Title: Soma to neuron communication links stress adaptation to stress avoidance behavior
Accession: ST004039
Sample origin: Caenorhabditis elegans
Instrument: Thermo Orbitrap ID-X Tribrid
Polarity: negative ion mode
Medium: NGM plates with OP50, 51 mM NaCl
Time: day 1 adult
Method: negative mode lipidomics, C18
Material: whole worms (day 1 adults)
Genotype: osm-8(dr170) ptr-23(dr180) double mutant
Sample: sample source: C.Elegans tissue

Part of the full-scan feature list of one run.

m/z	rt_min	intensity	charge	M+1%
740.523	9.51	7.0e4	-	-
762.564	9.51	5.7e4	-	-
416.237	9.51	4.8e4	-	-
258.143	9.51	4.5e4	-	-
499.364	9.51	4.3e4	-	-
850.559	9.54	2.1e5	-	-
864.618	9.54	1.0e5	-	-
599.446	9.54	9.9e4	-	-
774.506	9.54	8.1e4	-	-
483.369	9.54	6.5e4	-	-
867.550	9.54	6.1e4	-	-
559.348	9.54	5.7e4	-	-
273.978	9.54	5.0e4	-	-
864.504	9.54	4.2e4	-	-
946.577	9.56	2.6e5	1	56
648.460	9.56	2.5e5	1	31
325.275	9.56	6.9e4	-	-
633.348	9.56	4.8e4	-	-
301.093	9.56	4.4e4	-	-
411.275	9.56	4.2e4	-	-
366.337	9.59	1.1e5	-	-
439.306	9.59	4.6e4	-	-
473.311	9.59	4.2e4	-	-
772.512	9.61	2.6e5	1	37
734.497	9.61	7.1e4	-	-
421.244	9.61	6.1e4	-	-
383.316	9.61	4.3e4	-	-
409.332	9.64	6.0e4	-	-
629.535	9.64	5.0e4	-	-
792.517	9.67	2.8e5	1	40
761.580	9.67	2.5e5	1	43
685.480	9.67	6.3e4	-	-
349.186	9.67	5.2e4	-	-
884.562	9.69	8.8e4	1	73
325.129	9.69	7.0e4	-	-
403.270	9.69	6.9e4	-	-
822.549	9.69	6.1e4	-	-
457.317	9.69	4.9e4	-	-
436.226	9.69	4.5e4	-	-
478.237	9.69	4.4e4	-	-
764.544	9.72	3.7e5	1	44
739.539	9.72	3.1e5	-	-
760.512	9.72	1.2e5	1	50
788.544	9.72	4.9e4	-	-
485.312	9.72	4.6e4	-	-
267.124	9.74	1.1e5	-	-
934.578	9.74	1.1e5	1	68
485.239	9.74	6.5e4	-	-
477.306	9.74	4.7e4	-	-
395.316	9.77	5.6e4	-	-
358.195	9.77	5.4e4	-	-
752.523	9.79	8.4e4	-	-
735.496	9.79	8.2e4	-	-
353.233	9.79	4.6e4	-	-
878.590	9.82	1.7e5	1	57
922.578	9.82	1.6e5	1	50
573.328	9.82	5.7e4	-	-
437.239	9.82	5.4e4	-	-
337.236	9.82	4.2e4	-	-
674.476	9.84	3.8e5	1	37
700.323	9.84	1.3e5	1	31
747.496	9.87	2.3e5	1	47
772.513	9.87	1.8e5	-	-
742.538	9.87	6.4e4	-	-
577.323	9.87	5.3e4	-	-
254.220	9.87	5.2e4	-	-
274.101	9.87	5.2e4	-	-
563.307	9.89	5.4e4	-	-
395.192	9.89	4.9e4	-	-
643.515	9.89	4.9e4	-	-
589.286	9.89	4.5e4	-	-
876.574	9.89	4.2e4	-	-
972.593	9.92	1.8e5	1	60
739.479	9.92	1.5e5	1	42
389.145	9.92	4.4e4	-	-
897.548	9.94	1.5e5	1	56
788.523	9.97	1.3e5	-	-
393.213	9.97	5.5e4	-	-
591.302	9.97	5.0e4	-	-
321.192	9.97	4.8e4	-	-
311.114	9.97	4.8e4	-	-
686.476	9.99	2.8e5	1	40
796.549	9.99	5.6e4	-	-
253.181	9.99	4.6e4	-	-
810.528	10.02	1.2e5	1	54
896.562	10.02	4.6e4	-	-
761.580	10.05	1.5e5	-	-
884.562	10.05	1.2e5	1	53
730.502	10.05	9.9e4	-	-
723.496	10.05	5.9e4	-	-
633.349	10.05	4.5e4	-	-
471.332	10.05	4.4e4	-	-
344.179	10.05	4.4e4	-	-
270.215	10.05	4.1e4	-	-
818.494	10.07	2.0e5	1	60
1480.038	10.07	1.1e5	1	83
357.228	10.07	1.1e5	-	-
766.538	10.07	1.0e5	-	-
359.244	10.07	6.2e4	-	-
603.302	10.07	4.8e4	-	-
756.518	10.10	2.3e5	1	52
733.502	10.10	1.8e5	1	50
471.260	10.10	1.0e5	-	-
300.153	10.10	7.2e4	-	-
529.265	10.10	7.1e4	-	-
457.317	10.10	6.4e4	-	-
411.384	10.10	6.3e4	-	-
469.244	10.10	5.7e4	-	-
344.143	10.10	4.7e4	-	-
367.176	10.10	4.6e4	-	-
603.338	10.10	4.2e4	-	-
728.523	10.12	1.9e5	-	-
371.207	10.12	1.5e5	-	-
355.212	10.12	9.6e4	-	-
621.305	10.12	9.4e4	-	-
661.344	10.12	8.2e4	-	-
302.169	10.12	6.8e4	-	-
740.546	10.12	6.8e4	-	-
289.093	10.12	6.1e4	-	-
448.227	10.12	5.3e4	-	-
439.306	10.12	4.9e4	-	-
439.342	10.12	4.7e4	-	-
673.344	10.12	4.6e4	-	-
309.280	10.12	4.3e4	-	-
402.221	10.12	4.3e4	-	-
844.510	10.15	2.5e5	1	50
711.496	10.15	2.0e5	-	-
759.517	10.15	1.3e5	-	-
274.138	10.15	9.4e4	-	-
745.402	10.15	7.7e4	-	-
399.311	10.15	5.1e4	-	-
631.333	10.15	4.9e4	-	-
339.217	10.15	4.7e4	-	-
713.495	10.17	1.9e5	-	-
731.386	10.17	1.8e5	1	51
589.323	10.17	1.7e5	1	39
667.332	10.17	1.6e5	-	-
1348.843	10.17	1.2e5	1	106
699.321	10.17	1.1e5	-	-
569.297	10.17	1.0e5	-	-
798.528	10.17	7.9e4	-	-
332.143	10.17	7.2e4	-	-
411.202	10.17	6.8e4	-	-
585.290	10.17	6.6e4	-	-
513.270	10.17	5.4e4	-	-
371.134	10.17	4.9e4	-	-
474.286	10.17	4.8e4	-	-
411.238	10.17	4.7e4	-	-
295.155	10.17	4.7e4	-	-
270.252	10.17	4.6e4	-	-
739.572	10.20	1.1e5	-	-
415.306	10.20	5.4e4	-	-
415.160	10.20	5.2e4	-	-
497.384	10.20	4.8e4	-	-
934.578	10.22	1.5e5	1	61
520.284	10.22	4.8e4	-	-
543.317	10.22	4.7e4	-	-
724.514	10.25	9.8e4	1	47
409.296	10.25	5.7e4	-	-
838.559	10.25	5.4e4	-	-
725.593	10.27	6.5e4	-	-
589.286	10.27	5.1e4	-	-
861.548	10.30	2.6e5	1	48
605.318	10.30	4.4e4	-	-
289.998	10.30	4.1e4	-	-
792.566	10.33	6.5e4	-	-
258.106	10.33	5.2e4	-	-
429.322	10.33	4.5e4	-	-
499.364	10.33	4.4e4	-	-
420.232	10.33	4.4e4	-	-
659.546	10.35	2.4e5	1	42
897.548	10.35	1.5e5	1	60
361.223	10.35	1.3e5	-	-
685.480	10.35	9.9e4	1	51
383.316	10.35	4.3e4	-	-
662.476	10.38	3.1e5	1	38
712.491	10.38	2.8e5	-	-
257.212	10.38	4.7e4	-	-
389.254	10.38	4.3e4	-	-
809.516	10.38	4.1e4	-	-
724.491	10.40	2.1e5	-	-
314.077	10.40	1.0e5	-	-
315.075	10.40	6.4e4	-	-
321.192	10.40	5.1e4	-	-
393.212	10.40	4.7e4	-	-
491.213	10.40	4.6e4	-	-
948.593	10.43	2.6e5	1	70
297.047	10.43	1.6e5	-	-
791.591	10.43	1.2e5	-	-
290.133	10.43	5.7e4	-	-
563.307	10.43	4.7e4	-	-
563.271	10.43	4.6e4	-	-
849.619	10.45	1.7e5	1	66
869.563	10.45	6.6e4	1	54
365.342	10.45	4.3e4	-	-
787.629	10.48	2.5e5	1	52
760.512	10.48	2.3e5	1	50
764.544	10.48	9.7e4	-	-
297.171	10.48	8.2e4	-	-
808.513	10.50	8.0e4	-	-
365.267	10.50	7.2e4	-	-
728.523	10.50	4.6e4	-	-
467.447	10.53	2.4e5	1	35
700.323	10.53	2.4e5	1	36
598.305	10.53	1.5e5	1	44
453.394	10.53	1.2e5	-	-
302.169	10.53	5.8e4	-	-
302.132	10.53	5.3e4	-	-
910.578	10.55	2.3e5	-	-
766.538	10.55	9.2e4	-	-
421.329	10.55	9.1e4	-	-
735.496	10.55	5.9e4	-	-
507.281	10.55	4.5e4	-	-
499.473	10.58	6.4e4	-	-
831.549	10.58	5.2e4	-	-
416.200	10.58	4.9e4	-	-
776.523	10.60	1.9e5	1	46
603.302	10.60	4.4e4	-	-
885.548	10.63	3.0e5	1	56
814.559	10.63	1.1e5	1	39
298.247	10.63	1.1e5	-	-
299.259	10.63	8.2e4	-	-
754.537	10.63	6.1e4	-	-
381.301	10.63	5.6e4	-	-
281.176	10.63	4.9e4	-	-
455.374	10.63	4.8e4	-	-
778.537	10.65	9.5e4	-	-
439.379	10.65	4.3e4	-	-
410.364	10.68	2.4e5	1	31
911.581	10.68	1.3e5	-	-
795.646	10.68	1.2e5	-	-
878.654	10.68	1.1e5	1	45
397.259	10.68	5.9e4	-	-
323.150	10.68	5.5e4	-	-
545.333	10.68	5.4e4	-	-
561.255	10.68	5.2e4	-	-
349.186	10.68	5.1e4	-	-
474.242	10.68	4.6e4	-	-
782.533	10.71	7.5e4	-	-
798.528	10.73	1.0e5	-	-
872.562	10.73	9.3e4	-	-
743.486	10.73	7.7e4	-	-
577.323	10.73	5.0e4	-	-
795.498	10.73	4.3e4	-	-
744.518	10.76	2.1e5	1	44
737.512	10.76	1.2e5	-	-
782.494	10.76	5.1e4	-	-
747.518	10.78	1.6e5	1	51
820.510	10.78	1.3e5	-	-
397.223	10.78	6.9e4	-	-
707.489	10.78	6.0e4	-	-
543.281	10.78	4.2e4	-	-
770.533	10.81	2.9e5	1	47
898.578	10.81	1.6e5	1	48
415.161	10.81	4.9e4	-	-
575.271	10.81	4.8e4	-	-
253.181	10.81	4.7e4	-	-
513.306	10.83	4.6e4	-	-
543.317	10.83	4.5e4	-	-
563.307	10.83	4.3e4	-	-
341.197	10.86	1.2e5	-	-
600.520	10.86	1.1e5	-	-
792.553	10.86	1.1e5	-	-
836.543	10.86	6.6e4	-	-
443.301	10.86	6.0e4	-	-
453.358	10.86	5.7e4	-	-
499.327	10.86	5.3e4	-	-
401.290	10.86	5.2e4	-	-
832.510	10.88	3.3e5	1	49
353.306	10.88	5.3e4	-	-
362.190	10.88	4.6e4	-	-
425.290	10.91	5.8e4	-	-
577.286	10.91	5.4e4	-	-
334.159	10.91	5.3e4	-	-
389.145	10.91	4.3e4	-	-
467.337	10.91	4.3e4	-	-
861.548	10.93	1.2e5	-	-
784.549	10.93	5.3e4	-	-
437.239	10.93	4.3e4	-	-
465.234	10.96	6.6e4	-	-
561.328	10.96	5.0e4	-	-
517.229	10.96	4.8e4	-	-
491.213	10.96	4.7e4	-	-
395.192	10.96	4.4e4	-	-
948.593	10.98	1.4e5	1	53
425.400	10.98	1.0e5	-	-
598.505	10.98	7.7e4	-	-
824.544	10.98	7.6e4	-	-
700.324	11.01	3.1e5	1	37
651.251	11.01	8.8e4	1	58
385.296	11.01	7.7e4	-	-
778.538	11.01	6.9e4	-	-
476.258	11.01	4.6e4	-	-
416.022	11.01	4.5e4	-	-
754.538	11.04	2.5e5	1	49
716.523	11.06	5.1e4	-	-
373.259	11.06	5.1e4	-	-
253.181	11.06	4.8e4	-	-
699.496	11.09	2.5e5	-	-
864.575	11.09	1.5e5	1	43
455.337	11.09	6.2e4	-	-
455.301	11.09	5.8e4	-	-
587.307	11.09	4.8e4	-	-
289.998	11.09	4.5e4	-	-
960.593	11.11	2.7e5	1	66
881.566	11.11	6.9e4	-	-
395.316	11.11	6.3e4	-	-
404.200	11.11	4.6e4	-	-
267.160	11.11	4.5e4	-	-
492.253	11.11	4.4e4	-	-
518.268	11.11	4.3e4	-	-
381.301	11.11	4.3e4	-	-
559.276	11.14	5.7e4	-	-
427.342	11.14	5.0e4	-	-
662.476	11.16	3.1e5	1	31
664.396	11.16	2.5e5	1	48
812.544	11.16	1.5e5	1	47
657.473	11.16	1.1e5	1	50
513.379	11.16	4.4e4	-	-
399.311	11.16	4.2e4	-	-
481.426	11.19	6.0e4	-	-
744.518	11.19	4.9e4	-	-
459.187	11.19	4.9e4	-	-
936.594	11.21	1.7e5	1	58
898.577	11.24	9.7e4	1	54
808.512	11.24	7.0e4	1	53
371.134	11.24	4.5e4	-	-
778.559	11.26	3.6e5	1	52
746.512	11.26	1.6e5	1	69
325.238	11.26	1.1e5	-	-
329.197	11.26	9.3e4	-	-
742.538	11.26	6.8e4	-	-
389.145	11.26	4.6e4	-	-
775.596	11.29	1.8e5	1	46
832.510	11.29	9.9e4	-	-
545.333	11.29	5.6e4	-	-
420.232	11.29	5.5e4	-	-
507.281	11.29	4.8e4	-	-
497.384	11.29	4.7e4	-	-
413.290	11.31	8.0e4	-	-
683.489	11.31	7.9e4	-	-
309.134	11.31	4.7e4	-	-
284.122	11.31	4.3e4	-	-
1472.069	11.34	8.5e4	1	99
445.280	11.34	6.1e4	-	-
474.242	11.34	4.5e4	-	-
563.468	11.36	1.9e5	1	39
796.549	11.36	5.9e4	-	-
411.202	11.36	5.5e4	-	-
651.251	11.39	1.0e5	1	43
471.296	11.39	5.6e4	-	-
409.296	11.39	5.1e4	-	-
924.593	11.42	2.6e5	1	51
770.533	11.42	1.3e5	1	55
792.553	11.42	1.2e5	1	37
886.577	11.42	8.0e4	1	52
757.502	11.42	7.9e4	-	-
467.374	11.42	6.5e4	-	-
577.323	11.42	4.6e4	-	-
845.566	11.44	6.2e4	-	-
892.606	11.47	1.5e5	-	-
587.489	11.47	1.1e5	-	-
770.495	11.47	7.2e4	-	-
471.332	11.47	4.3e4	-	-
353.342	11.49	2.5e5	-	-
880.606	11.49	2.2e5	1	58
804.553	11.52	1.9e5	1	55
808.549	11.52	1.4e5	1	56
758.533	11.52	1.3e5	1	55
796.510	11.52	6.1e4	-	-
254.220	11.52	4.6e4	-	-
819.550	11.54	6.5e4	-	-
447.187	11.54	5.9e4	-	-
517.228	11.54	4.5e4	-	-
790.538	11.57	1.0e5	-	-
824.543	11.57	1.0e5	1	61
1484.070	11.57	6.4e4	1	86
467.337	11.57	4.2e4	-	-
898.578	11.59	3.6e5	1	43
802.559	11.59	1.2e5	1	57
753.526	11.59	6.1e4	-	-
311.113	11.59	5.5e4	-	-
655.551	11.62	1.7e5	-	-
491.213	11.62	5.2e4	-	-
253.181	11.62	4.6e4	-	-
774.528	11.64	1.4e5	1	39
257.212	11.64	5.0e4	-	-
980.581	11.64	4.7e4	-	-
555.384	11.67	2.9e5	1	38
416.200	11.67	4.5e4	-	-
788.589	11.70	8.7e4	-	-
748.528	11.70	8.1e4	-	-
773.533	11.70	6.9e4	-	-
725.512	11.70	5.7e4	-	-
274.101	11.70	5.3e4	-	-
404.200	11.70	5.2e4	-	-
395.192	11.70	5.2e4	-	-
334.159	11.70	4.6e4	-	-
780.553	11.70	4.3e4	-	-
660.542	11.72	1.8e5	-	-
